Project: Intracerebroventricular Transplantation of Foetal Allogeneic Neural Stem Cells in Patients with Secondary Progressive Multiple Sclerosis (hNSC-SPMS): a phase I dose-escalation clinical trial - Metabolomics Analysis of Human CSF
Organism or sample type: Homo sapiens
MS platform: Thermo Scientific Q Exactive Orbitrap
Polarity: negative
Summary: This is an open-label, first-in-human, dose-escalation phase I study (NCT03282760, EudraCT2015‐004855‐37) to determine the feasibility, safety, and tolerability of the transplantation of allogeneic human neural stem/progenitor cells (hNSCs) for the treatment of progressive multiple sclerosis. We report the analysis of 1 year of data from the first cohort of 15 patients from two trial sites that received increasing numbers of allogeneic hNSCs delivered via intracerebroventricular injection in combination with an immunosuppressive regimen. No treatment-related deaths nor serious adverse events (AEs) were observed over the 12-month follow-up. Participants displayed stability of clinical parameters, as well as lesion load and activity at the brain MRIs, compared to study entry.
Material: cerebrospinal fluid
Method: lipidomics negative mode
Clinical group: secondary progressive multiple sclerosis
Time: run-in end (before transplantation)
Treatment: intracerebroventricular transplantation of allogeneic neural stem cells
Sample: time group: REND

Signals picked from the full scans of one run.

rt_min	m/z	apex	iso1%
3.39	238.9898	3.6e4	-
3.39	377.9856	2.4e4	-
3.39	1044.2438	1.6e4	-
3.39	220.1092	1.3e4	-
3.39	196.1087	1.3e4	-
3.39	218.9990	1.2e4	-
3.40	845.5663	2.2e4	-
3.40	828.5752	2.0e4	62
3.40	1042.2452	1.8e4	-
3.40	284.0307	1.7e4	-
3.40	837.1884	1.6e4	-
3.40	235.1451	1.2e4	-
3.40	251.1403	1.2e4	-
3.40	346.0014	9.9e3	-
3.40	159.0141	2.5e4	-
3.40	199.1085	1.2e4	-
3.41	157.0974	5.0e4	-
3.41	818.5481	1.5e4	-
3.41	524.1126	1.5e4	-
3.41	381.0101	1.2e4	-
3.41	203.9904	1.1e4	-
3.41	182.1180	1.0e4	-
3.42	824.5824	1.8e4	-
3.42	270.1464	1.4e4	-
3.42	224.0321	7.3e4	-
3.42	367.3586	5.7e4	27
3.42	237.0288	2.3e4	-
3.42	171.0142	1.0e4	-
3.43	127.0865	1.2e4	-
3.43	132.0443	8.8e3	-
3.44	804.5778	2.9e4	53
3.44	821.5679	2.9e4	58
3.44	794.5496	2.6e4	-
3.44	852.6140	2.1e4	-
3.44	229.9296	1.8e4	-
3.44	826.5980	1.7e4	-
3.44	900.5950	1.4e4	-
3.44	135.0553	1.2e4	-
3.44	150.0551	1.1e4	-
3.44	146.0813	1.1e4	-
